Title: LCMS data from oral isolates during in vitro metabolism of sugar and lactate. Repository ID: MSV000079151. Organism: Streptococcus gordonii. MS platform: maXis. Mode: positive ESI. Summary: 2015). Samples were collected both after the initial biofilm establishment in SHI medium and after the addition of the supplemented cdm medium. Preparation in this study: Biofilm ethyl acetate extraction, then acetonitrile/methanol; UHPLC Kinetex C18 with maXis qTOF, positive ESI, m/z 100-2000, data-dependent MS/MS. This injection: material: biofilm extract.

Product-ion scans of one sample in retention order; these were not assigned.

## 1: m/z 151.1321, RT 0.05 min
mzs = { 91.0569, 109.0796, 120.0812, 122.0897, 131.9571, 132.0044, 133.0085, 134.0966, 134.9412, 135.1057, 136.1064, 136.9483, 149.1152, 151.1312 };
intensities = { 8, 10, 9, 12, 4, 26, 9, 47, 11, 100, 15, 9, 6, 15 };

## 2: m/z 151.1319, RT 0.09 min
mzs = { 88.9630, 96.0790, 98.9759, 105.0579, 106.0680, 107.0726, 108.9901, 110.0082, 119.0153, 120.0816, 121.0901, 122.0979, 128.9588, 132.0035, 132.0233, 134.0970, 135.1041, 135.1714, 136.1093, 136.9342, 136.9855, 137.0297, 148.1083, 149.1151, 151.1301 };
intensities = { 4, 2, 3, 2, 3, 3, 2, 2, 3, 6, 5, 2, 2, 4, 3, 41, 100, 1, 11, 3, 2, 2, 2, 3, 20 };

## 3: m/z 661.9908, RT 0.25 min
mzs = { 170.9737, 242.9254, 251.2464, 258.9032, 266.0901, 269.9968, 317.0527, 326.8942, 387.9447, 412.8468, 416.9166, 449.1939, 450.9334, 538.2568, 539.2083, 546.9814, 548.9101, 553.2783, 581.8324, 581.9908, 587.9353, 602.7796, 622.0258, 631.0122, 640.9999, 648.1494, 651.5435, 659.9837 };
intensities = { 6, 4, 7, 7, 5, 5, 6, 9, 5, 8, 6, 6, 4, 6, 6, 8, 4, 5, 5, 9, 5, 5, 12, 5, 6, 4, 9, 100 };

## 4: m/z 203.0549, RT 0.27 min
mzs = { 98.9739, 110.9435, 110.9750, 111.9583, 114.9514, 126.0218, 127.0404, 138.9702, 140.9833, 147.0314, 152.9536, 156.9828, 159.9444, 183.0782, 191.0256, 191.9013, 203.0524 };
intensities = { 7, 8, 9, 8, 10, 9, 7, 9, 7, 11, 10, 8, 6, 9, 6, 6, 100 };

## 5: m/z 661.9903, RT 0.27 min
mzs = { 112.8973, 158.9944, 216.8880, 246.7838, 268.8991, 290.8863, 296.9972, 304.7520, 316.8436, 317.8363, 326.9985, 360.7603, 381.9627, 400.6613, 418.8368, 430.9836, 448.3633, 448.7890, 454.8043, 471.1530, 480.8704, 499.8148, 505.9752, 527.8678, 576.7501, 659.9814, 660.1452, 661.9833 };
intensities = { 12, 15, 12, 9, 10, 14, 13, 15, 11, 12, 11, 8, 11, 10, 9, 12, 11, 14, 8, 8, 9, 10, 11, 10, 9, 100, 9, 19 };

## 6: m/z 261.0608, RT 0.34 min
mzs = { 108.0530, 128.9836, 132.0004, 143.9931, 144.9620, 155.1062, 164.9795, 166.9794, 170.9086, 173.9636, 174.8783, 174.9888, 181.9704, 186.9328, 200.2217, 201.0081, 211.1090, 214.9840, 215.9890, 216.9963, 219.0298, 219.1093, 220.9336, 223.0448, 225.9881, 229.0327, 236.9419, 243.0401 };
intensities = { 28, 35, 40, 26, 26, 28, 24, 45, 36, 23, 23, 27, 35, 28, 20, 26, 38, 30, 40, 42, 26, 21, 32, 24, 38, 100, 31, 42 };

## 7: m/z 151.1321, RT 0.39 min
mzs = { 95.0750, 104.0586, 106.0618, 107.0417, 107.0767, 110.0063, 120.0810, 121.0845, 123.0127, 124.1122, 126.1290, 127.8897, 132.0027, 134.0432, 134.0967, 134.8462, 135.0319, 135.1041, 135.1607, 135.8835, 136.0460, 136.1050, 137.1089, 138.9724, 140.0231, 148.1141, 151.1306 };
intensities = { 4, 4, 5, 4, 2, 3, 8, 4, 3, 4, 4, 2, 12, 3, 43, 5, 6, 100, 4, 2, 2, 10, 4, 4, 4, 4, 30 };

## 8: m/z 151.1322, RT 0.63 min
mzs = { 88.0137, 97.0136, 103.0540, 104.0139, 107.0736, 108.0818, 110.0188, 118.0725, 120.0811, 122.0565, 122.0955, 128.0222, 132.0039, 134.0956, 135.0010, 135.1040, 136.1072, 137.0645, 137.1111, 144.8468, 148.1070, 151.1315 };
intensities = { 3, 10, 10, 6, 6, 7, 8, 6, 8, 9, 9, 7, 15, 55, 8, 100, 23, 5, 7, 3, 6, 52 };

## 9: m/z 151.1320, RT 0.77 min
mzs = { 93.0713, 94.0665, 105.0352, 105.0556, 107.0786, 119.0693, 119.9548, 120.0812, 128.0179, 131.0051, 132.0056, 132.0779, 133.0770, 134.0964, 134.8669, 135.1038, 135.9832, 136.1065, 136.9270, 137.1087, 151.1299 };
intensities = { 4, 5, 6, 3, 6, 5, 5, 10, 5, 5, 11, 4, 5, 31, 3, 100, 2, 28, 5, 7, 24 };

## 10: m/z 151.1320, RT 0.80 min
mzs = { 88.0155, 99.0272, 107.0848, 117.0647, 118.0663, 120.0799, 121.0822, 126.9684, 131.9705, 131.9998, 134.0085, 134.0955, 134.9408, 135.0535, 135.1037, 136.1074, 137.1111, 139.0638, 148.1056, 149.0541, 151.1301 };
intensities = { 6, 7, 5, 6, 7, 19, 5, 5, 7, 8, 8, 39, 6, 7, 100, 18, 5, 7, 7, 7, 22 };

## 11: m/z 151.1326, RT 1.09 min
mzs = { 93.0732, 94.0685, 109.0877, 112.0319, 116.9981, 120.0827, 121.0823, 123.1010, 124.0124, 128.9812, 130.0162, 132.0018, 134.0976, 135.1033, 135.1668, 136.1076, 137.1275, 148.1105, 151.1305 };
intensities = { 8, 6, 7, 7, 8, 16, 7, 6, 5, 6, 4, 20, 49, 100, 4, 15, 4, 7, 18 };

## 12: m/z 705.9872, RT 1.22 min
mzs = { 127.8874, 136.0738, 268.9902, 283.1851, 297.8068, 316.9318, 317.9104, 336.9843, 396.0136, 425.3578, 472.1206, 477.9590, 498.0050, 529.9406, 556.0242, 562.0076, 578.9645, 582.0060, 602.0180, 602.9938, 622.0182, 623.9573, 637.9644, 644.0070, 644.1773, 645.0156, 646.0375, 705.9832 };
intensities = { 11, 10, 9, 8, 8, 10, 12, 8, 10, 10, 11, 10, 17, 11, 10, 9, 9, 14, 20, 8, 21, 9, 9, 100, 8, 16, 8, 45 };

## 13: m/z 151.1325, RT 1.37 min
mzs = { 93.0675, 110.9770, 118.0644, 120.0814, 128.0199, 132.0037, 134.0963, 134.9964, 135.1051, 136.1060, 136.1690, 136.9318, 151.1332 };
intensities = { 8, 10, 7, 12, 12, 8, 29, 6, 100, 22, 4, 9, 36 };

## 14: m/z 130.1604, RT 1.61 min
mzs = { 111.9666, 130.1589 };
intensities = { 7, 100 };

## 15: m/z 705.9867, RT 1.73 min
mzs = { 225.9669, 311.9699, 341.9012, 360.9905, 419.4678, 423.9511, 497.9917, 507.5142, 516.9684, 520.1499, 524.8901, 551.6685, 556.1180, 565.8422, 582.0175, 584.4844, 596.8714, 602.0168, 603.0623, 622.0330, 625.0166, 637.9794, 643.8945, 644.0115, 645.0134, 668.4913, 685.9651, 705.9852 };
intensities = { 11, 14, 10, 12, 11, 8, 11, 11, 9, 8, 12, 9, 9, 8, 8, 10, 10, 18, 8, 9, 8, 10, 8, 100, 8, 12, 8, 21 };

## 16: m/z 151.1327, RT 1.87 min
mzs = { 100.9896, 110.9792, 120.0803, 128.0179, 132.0062, 134.0965, 135.1042, 136.1068, 149.0177, 151.1346 };
intensities = { 6, 8, 6, 6, 17, 24, 100, 16, 7, 17 };

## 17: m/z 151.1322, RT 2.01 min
mzs = { 91.0568, 105.0720, 107.0725, 110.9734, 116.9249, 120.0793, 123.0987, 128.0247, 130.9711, 132.0039, 134.0957, 135.1039, 136.9178, 138.1150, 141.9584, 148.0452, 151.1320 };
intensities = { 8, 10, 10, 7, 7, 18, 8, 10, 9, 6, 34, 100, 6, 7, 6, 4, 16 };

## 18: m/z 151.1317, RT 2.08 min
mzs = { 104.0078, 110.9728, 116.0614, 116.9722, 120.0748, 122.0609, 123.0413, 128.0134, 132.0057, 133.0909, 134.0950, 135.1035, 136.1048, 138.1080, 139.0967, 149.1149, 151.1300 };
intensities = { 10, 11, 7, 9, 14, 9, 5, 7, 9, 6, 68, 100, 33, 10, 7, 10, 27 };

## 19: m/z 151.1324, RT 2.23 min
mzs = { 109.9792, 120.0822, 122.0962, 128.0630, 128.0788, 132.0057, 132.0804, 134.0951, 135.1030, 136.1076, 137.1119, 151.1296 };
intensities = { 9, 17, 10, 10, 5, 14, 7, 29, 100, 12, 10, 36 };

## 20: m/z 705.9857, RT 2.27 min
mzs = { 302.8249, 329.0022, 347.9741, 350.9802, 388.8582, 414.8463, 473.4535, 483.3957, 517.9962, 527.2913, 538.4409, 552.9828, 558.9000, 562.0048, 563.2085, 563.9077, 582.0093, 592.0629, 602.0251, 616.8935, 620.2692, 622.0251, 623.1225, 644.0118, 645.0147, 646.0145, 685.9756, 705.9757 };
intensities = { 8, 10, 14, 13, 11, 10, 11, 7, 11, 6, 8, 7, 6, 10, 6, 8, 6, 9, 9, 7, 8, 8, 12, 100, 18, 10, 8, 18 };

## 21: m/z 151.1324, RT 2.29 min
mzs = { 88.0137, 112.0088, 114.9833, 118.9826, 120.0826, 122.0566, 130.9962, 132.0053, 134.0959, 135.1029, 135.1445, 136.1081, 136.9388, 149.0639 };
intensities = { 10, 17, 13, 15, 17, 16, 12, 39, 60, 100, 18, 47, 17, 10 };

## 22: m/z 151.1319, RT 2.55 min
mzs = { 94.0647, 106.0659, 110.0106, 110.9728, 116.9318, 120.0811, 122.0654, 123.0768, 132.0016, 134.0969, 134.1677, 135.1040, 136.1075, 137.0530, 151.1306 };
intensities = { 8, 8, 6, 8, 5, 26, 6, 8, 10, 47, 4, 100, 15, 9, 31 };

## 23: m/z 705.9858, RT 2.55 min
mzs = { 286.9892, 356.9863, 361.9330, 370.0233, 393.2821, 412.9154, 416.8840, 422.9604, 450.9628, 451.1953, 498.9563, 518.0012, 526.5973, 555.9731, 560.8923, 582.0098, 599.9000, 602.0137, 603.0213, 622.0246, 623.0236, 644.0051, 644.0971, 645.0133, 645.0701, 649.3150, 662.1727, 690.4819 };
intensities = { 9, 8, 8, 10, 6, 7, 6, 7, 7, 7, 7, 5, 9, 7, 7, 6, 6, 11, 5, 11, 6, 100, 5, 18, 9, 5, 6, 7 };

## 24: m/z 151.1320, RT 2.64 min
mzs = { 95.0711, 103.0541, 104.0099, 106.0659, 110.9749, 115.0342, 119.0043, 120.0798, 121.0889, 124.0146, 131.0007, 132.0038, 134.0978, 135.1044, 135.9253, 136.1105, 151.1316 };
intensities = { 9, 8, 11, 7, 6, 7, 11, 18, 9, 7, 6, 30, 40, 100, 7, 22, 23 };

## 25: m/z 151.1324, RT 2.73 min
mzs = { 90.9903, 91.0872, 93.0733, 94.0686, 116.9314, 117.0713, 120.0812, 121.0815, 122.1006, 134.0953, 134.9455, 135.1039, 136.1072, 147.0002, 148.9765, 151.1308 };
intensities = { 5, 6, 5, 5, 6, 5, 20, 9, 6, 39, 6, 100, 18, 6, 3, 46 };

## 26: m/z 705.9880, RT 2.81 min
mzs = { 210.8981, 261.1013, 337.9645, 392.2173, 402.1925, 416.9003, 465.0861, 477.9944, 499.0409, 510.9234, 517.9333, 533.9758, 537.9659, 544.0344, 549.0079, 557.1094, 567.3114, 591.9666, 602.0173, 619.3929, 622.9344, 623.0486, 644.0053, 645.0182, 661.7581, 665.9474, 668.4921, 701.9822 };
intensities = { 13, 12, 15, 13, 10, 13, 13, 14, 12, 9, 10, 12, 12, 16, 10, 13, 11, 16, 20, 14, 12, 11, 100, 31, 13, 10, 10, 11 };

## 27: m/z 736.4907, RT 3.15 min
mzs = { 100.9877, 112.0615, 271.9427, 346.9913, 378.0212, 413.2552, 416.9206, 479.7668, 492.1604, 497.0911, 499.9661, 500.9233, 552.9600, 555.4946, 559.2487, 587.9207, 593.9535, 606.7095, 608.9567, 630.4623, 641.4886, 644.0101, 645.0144, 646.0230, 661.9731, 681.0802, 697.2236, 701.8503 };
intensities = { 8, 6, 7, 11, 9, 11, 7, 6, 7, 7, 6, 8, 7, 10, 8, 7, 7, 7, 6, 9, 7, 100, 26, 7, 11, 7, 6, 8 };

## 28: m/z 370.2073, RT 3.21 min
mzs = { 121.1021, 165.9061, 188.9545, 197.0438, 229.9153, 243.8537, 243.9345, 244.9613, 247.9826, 257.9529, 264.1328, 279.0577, 300.9302, 309.9453, 317.2014, 320.9839, 322.2367, 330.9836, 338.0120, 348.0041, 348.9960, 353.9583, 355.9539, 358.0173 };
intensities = { 81, 70, 70, 70, 81, 68, 78, 100, 66, 66, 72, 72, 73, 78, 66, 85, 86, 70, 100, 82, 86, 78, 78, 100 };

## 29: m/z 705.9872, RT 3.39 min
mzs = { 269.0231, 289.9468, 295.0009, 317.7901, 358.9406, 371.9744, 378.7915, 387.1219, 456.0231, 458.1505, 480.0284, 480.5255, 486.9204, 540.0310, 541.4286, 543.2872, 555.4336, 585.1395, 594.9869, 620.9390, 621.9412, 622.0261, 624.0474, 637.9951, 644.0081, 645.0165, 646.0114, 705.9770 };
intensities = { 12, 10, 12, 15, 10, 11, 14, 10, 15, 11, 10, 10, 11, 13, 11, 11, 13, 12, 10, 10, 13, 11, 12, 10, 100, 29, 14, 21 };

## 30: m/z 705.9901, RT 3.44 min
mzs = { 290.2145, 302.0083, 361.9859, 374.4503, 387.4782, 406.0891, 410.9236, 441.0607, 470.7900, 484.9505, 488.8501, 498.8673, 508.0348, 519.3608, 543.1201, 566.5293, 575.9042, 582.0164, 603.0139, 604.0308, 617.2399, 622.0173, 639.9469, 644.0018, 645.0110, 662.9308, 685.9761, 705.9835 };
intensities = { 10, 12, 9, 13, 13, 8, 8, 11, 9, 9, 9, 8, 7, 12, 12, 9, 9, 9, 9, 7, 8, 12, 8, 100, 33, 7, 9, 23 };

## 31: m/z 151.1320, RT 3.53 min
mzs = { 102.0203, 104.0536, 106.0671, 107.0747, 110.9750, 115.0549, 118.0727, 119.0152, 120.0796, 121.0868, 122.0545, 123.0260, 124.0125, 132.0020, 133.0864, 134.0972, 135.1038, 136.1086, 137.1579, 138.0871, 148.1107, 149.1169, 151.1310 };
intensities = { 3, 4, 5, 4, 6, 4, 5, 4, 18, 9, 3, 6, 3, 15, 4, 18, 100, 10, 2, 5, 5, 4, 24 };

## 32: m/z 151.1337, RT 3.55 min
mzs = { 91.0492, 107.0767, 108.9029, 110.9770, 111.9709, 114.9749, 120.0802, 122.0171, 122.0988, 128.9859, 132.0072, 133.0910, 133.1783, 133.9695, 134.0616, 134.0961, 135.0428, 135.0779, 135.1046, 136.1062, 137.0483, 138.0894, 148.1131, 151.1315 };
intensities = { 6, 6, 5, 5, 4, 6, 7, 5, 9, 7, 11, 6, 3, 3, 6, 34, 3, 6, 100, 22, 3, 6, 5, 37 };

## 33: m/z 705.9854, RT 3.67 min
mzs = { 150.0181, 194.1298, 222.9468, 361.8951, 396.9254, 425.9618, 431.1033, 434.9465, 456.9798, 500.0105, 509.4354, 515.9469, 533.9436, 536.4805, 543.8997, 583.0185, 602.0227, 616.4394, 622.0443, 644.0073, 644.0844, 645.0050, 645.9623, 646.0077, 648.4786, 662.0192, 677.9726, 705.9882 };
intensities = { 10, 9, 12, 11, 8, 10, 8, 9, 10, 10, 10, 8, 9, 8, 10, 10, 8, 10, 22, 100, 11, 19, 8, 16, 9, 8, 10, 19 };

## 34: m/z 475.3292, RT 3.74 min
mzs = { 135.0013, 162.9816, 171.0311, 210.8953, 228.9687, 246.8621, 273.9518, 298.9547, 303.8687, 315.9022, 324.0794, 362.2438, 365.1434, 369.9585, 398.8391, 402.9873, 407.0044, 407.1449, 408.9778, 409.9084, 413.1705, 427.3392, 433.8393, 442.1130, 446.1539, 449.5232, 458.3170, 475.3245 };
intensities = { 6, 9, 9, 7, 9, 9, 10, 8, 9, 14, 8, 9, 8, 6, 7, 10, 11, 9, 6, 7, 6, 8, 10, 12, 13, 7, 12, 100 };

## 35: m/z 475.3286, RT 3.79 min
mzs = { 162.9282, 199.0577, 211.0889, 243.0651, 249.9516, 256.9854, 266.9089, 268.1133, 275.9548, 295.0216, 296.8052, 315.2198, 344.2277, 353.8874, 356.9640, 360.7679, 364.0717, 387.2278, 401.3469, 415.8974, 424.9399, 427.1005, 443.8112, 452.5396, 470.7342, 471.4945, 472.2726, 475.3251 };
intensities = { 10, 8, 9, 7, 12, 12, 9, 11, 10, 11, 7, 14, 7, 6, 7, 6, 8, 11, 6, 6, 8, 12, 9, 7, 5, 5, 12, 100 };

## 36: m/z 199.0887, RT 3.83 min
mzs = { 102.9734, 112.9588, 116.9359, 117.9301, 122.9466, 123.9616, 128.9513, 130.0684, 131.0722, 140.9574, 141.0567, 143.0742, 144.0411, 144.0840, 154.0597, 155.0568, 156.0298, 156.0685, 158.0724, 158.8164, 160.9655, 161.9619, 174.0931, 174.9864, 181.9955, 182.9626, 197.1280, 199.0853 };
intensities = { 12, 10, 11, 9, 9, 14, 20, 11, 12, 9, 11, 11, 11, 12, 9, 10, 10, 11, 11, 12, 11, 9, 10, 12, 13, 11, 10, 100 };

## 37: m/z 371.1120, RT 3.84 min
mzs = { 100.9721, 120.9818, 138.9914, 139.1322, 210.9127, 221.0108, 243.9440, 266.9513, 278.9882, 279.0646, 290.0013, 298.9969, 316.9395, 320.9895, 322.6587, 329.9998, 331.9440, 336.3678, 338.9990, 340.0093, 341.2299, 348.0074, 349.0004, 350.0046, 369.0175, 371.1089 };
intensities = { 50, 45, 43, 46, 37, 38, 50, 47, 42, 38, 38, 44, 46, 38, 45, 100, 46, 44, 46, 39, 45, 40, 75, 52, 47, 38 };

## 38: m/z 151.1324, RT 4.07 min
mzs = { 105.0559, 105.0701, 106.0701, 110.9771, 111.0064, 120.0791, 121.0868, 121.1372, 122.0919, 130.9644, 132.0096, 133.0337, 134.0968, 135.1053, 136.1071, 145.9750, 151.1324 };
intensities = { 4, 6, 4, 4, 7, 16, 5, 3, 5, 6, 7, 6, 46, 100, 4, 7, 24 };

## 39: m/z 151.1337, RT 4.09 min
mzs = { 88.9818, 93.0025, 94.0474, 106.0660, 107.0871, 120.0801, 132.0021, 134.0963, 134.8694, 135.1047, 136.1072, 149.1225, 151.1319 };
intensities = { 7, 7, 8, 4, 7, 15, 13, 48, 3, 100, 12, 4, 22 };

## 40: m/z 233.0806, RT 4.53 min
mzs = { 98.9423, 100.9258, 100.9718, 112.9883, 118.0641, 128.9837, 130.9621, 130.9986, 132.9144, 136.9553, 144.9573, 145.0196, 160.0276, 177.0061, 179.0054, 181.9920, 193.0196, 198.9398, 208.9489, 210.9473, 212.9467, 214.9230, 215.1259, 221.0314, 233.0767 };
intensities = { 12, 10, 8, 5, 7, 6, 6, 9, 7, 6, 6, 9, 7, 9, 8, 10, 9, 7, 4, 5, 7, 4, 13, 7, 100 };

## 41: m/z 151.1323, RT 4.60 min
mzs = { 94.0745, 104.0466, 105.0600, 106.0680, 107.0759, 108.0759, 111.0149, 117.0564, 120.0821, 121.0847, 128.0227, 130.9758, 132.0103, 134.0969, 134.9411, 135.1034, 135.8814, 136.1077, 136.9087, 149.0593, 149.1176, 151.1329 };
intensities = { 5, 5, 6, 2, 6, 9, 6, 4, 23, 9, 6, 5, 6, 51, 5, 100, 3, 19, 4, 3, 5, 17 };

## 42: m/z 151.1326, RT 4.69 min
mzs = { 91.0550, 95.0693, 106.0660, 107.0734, 110.9729, 115.0553, 117.0564, 120.0823, 122.0589, 122.8849, 128.0182, 128.9837, 132.0052, 133.0062, 134.0974, 134.9411, 135.1047, 136.1079, 137.0275, 148.1132, 149.0593, 151.1305 };
intensities = { 3, 4, 4, 7, 3, 2, 3, 12, 4, 2, 2, 2, 3, 3, 28, 3, 100, 11, 1, 2, 3, 18 };

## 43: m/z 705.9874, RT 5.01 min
mzs = { 184.0780, 267.9406, 270.9821, 364.9608, 407.2171, 408.9016, 440.9607, 456.8992, 463.2125, 470.9631, 474.7628, 480.4037, 482.9107, 504.8866, 538.8896, 553.0210, 580.0049, 602.0226, 613.0005, 615.0273, 622.0209, 644.0123, 645.0153, 646.0283, 648.2812, 660.1978, 682.7747, 705.9818 };
intensities = { 11, 8, 9, 12, 12, 9, 10, 8, 10, 9, 10, 8, 9, 11, 11, 12, 13, 10, 18, 10, 12, 100, 29, 13, 8, 11, 11, 15 };

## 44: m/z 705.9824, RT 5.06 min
mzs = { 131.0008, 184.0732, 216.1324, 219.0917, 228.9928, 266.9250, 318.9797, 386.4174, 439.1570, 481.9620, 484.9288, 487.9355, 501.1638, 517.6707, 521.3130, 525.2009, 535.9644, 564.5417, 578.8502, 581.9955, 582.7591, 622.0084, 626.9243, 644.0131, 645.0109, 646.0069, 690.0062, 696.7139 };
intensities = { 11, 13, 10, 14, 17, 16, 11, 16, 10, 13, 12, 12, 14, 12, 12, 12, 10, 11, 14, 17, 11, 14, 10, 100, 13, 13, 11, 12 };

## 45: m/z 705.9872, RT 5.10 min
mzs = { 184.0814, 198.0594, 225.0588, 232.0114, 343.9841, 370.9659, 376.9658, 386.9068, 393.2981, 451.8976, 456.9631, 477.9859, 482.9808, 491.4060, 518.0061, 566.1462, 582.0438, 586.9033, 627.9915, 640.7582, 644.0125, 644.9987, 646.0132, 647.8811, 647.9875, 685.9819, 698.8591, 705.9847 };
intensities = { 8, 9, 9, 14, 11, 9, 9, 9, 8, 11, 8, 15, 14, 15, 12, 14, 8, 14, 9, 9, 100, 16, 8, 10, 11, 10, 13, 9 };

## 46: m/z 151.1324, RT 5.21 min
mzs = { 91.0721, 93.0696, 94.0648, 110.9725, 118.0684, 120.0806, 121.0825, 122.0985, 123.0879, 132.0023, 133.0911, 134.0088, 134.0975, 135.1041, 136.1067, 136.9902, 137.1114, 146.1169, 148.1116, 151.1305 };
intensities = { 4, 4, 4, 5, 5, 22, 3, 4, 4, 4, 3, 3, 29, 100, 8, 4, 4, 3, 3, 48 };

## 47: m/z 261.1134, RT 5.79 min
mzs = { 149.0132, 154.0795, 154.9850, 183.1187, 185.1252, 186.0171, 192.9422, 193.0666, 194.9988, 200.9914, 202.8721, 219.0153, 220.9329, 221.0759, 221.1055, 223.0510, 238.9468, 248.9302, 259.0730, 261.1108 };
intensities = { 6, 7, 12, 9, 9, 6, 7, 6, 6, 8, 9, 11, 12, 9, 4, 9, 9, 9, 8, 100 };

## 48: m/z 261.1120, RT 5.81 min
mzs = { 100.9918, 128.9837, 129.1737, 131.0009, 133.1003, 157.9874, 170.0695, 184.9898, 200.9350, 203.9137, 214.9347, 219.1125, 219.9824, 220.9250, 221.0404, 234.1383, 237.0831, 242.9597, 242.9907, 245.9562, 259.0987, 261.1096 };
intensities = { 6, 4, 4, 12, 5, 7, 8, 6, 7, 6, 7, 5, 4, 4, 6, 6, 7, 6, 7, 7, 6, 100 };

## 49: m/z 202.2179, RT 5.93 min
mzs = { 119.9725, 120.9555, 123.9660, 130.0686, 131.0009, 133.0154, 137.9633, 142.9611, 151.0046, 156.1715, 158.9669, 160.9529, 161.0009, 162.9765, 177.9765, 184.0733, 184.2056, 196.8792, 199.9966, 202.2169 };
intensities = { 9, 13, 12, 9, 9, 8, 10, 10, 12, 11, 17, 13, 10, 17, 11, 14, 8, 11, 13, 100 };

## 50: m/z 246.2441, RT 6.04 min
mzs = { 101.0798, 112.0911, 114.0923, 114.9537, 129.9779, 131.0829, 139.1088, 142.1200, 153.0683, 157.1430, 163.1482, 164.1499, 173.1329, 174.1386, 180.1751, 181.1650, 185.0792, 188.0066, 190.1585, 191.1688, 198.1823, 199.1943, 208.1672, 209.1556, 225.8777, 226.1804, 227.1826, 228.1850 };
intensities = { 9, 9, 10, 9, 12, 7, 8, 8, 8, 8, 23, 15, 23, 8, 17, 12, 9, 8, 12, 9, 25, 16, 43, 9, 8, 100, 58, 12 };

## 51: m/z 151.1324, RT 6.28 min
mzs = { 91.0552, 96.0830, 104.0507, 105.0559, 106.0663, 107.0727, 115.0583, 117.0681, 119.0718, 120.0818, 121.0885, 122.0590, 122.0898, 122.9423, 122.9621, 128.0182, 132.0042, 132.0874, 133.0889, 134.0641, 134.0966, 134.9366, 135.1039, 136.1067, 148.1133, 149.1201, 151.1307 };
intensities = { 2, 2, 2, 1, 2, 3, 2, 3, 2, 4, 3, 3, 2, 2, 2, 2, 5, 2, 2, 2, 33, 1, 100, 7, 2, 2, 13 };
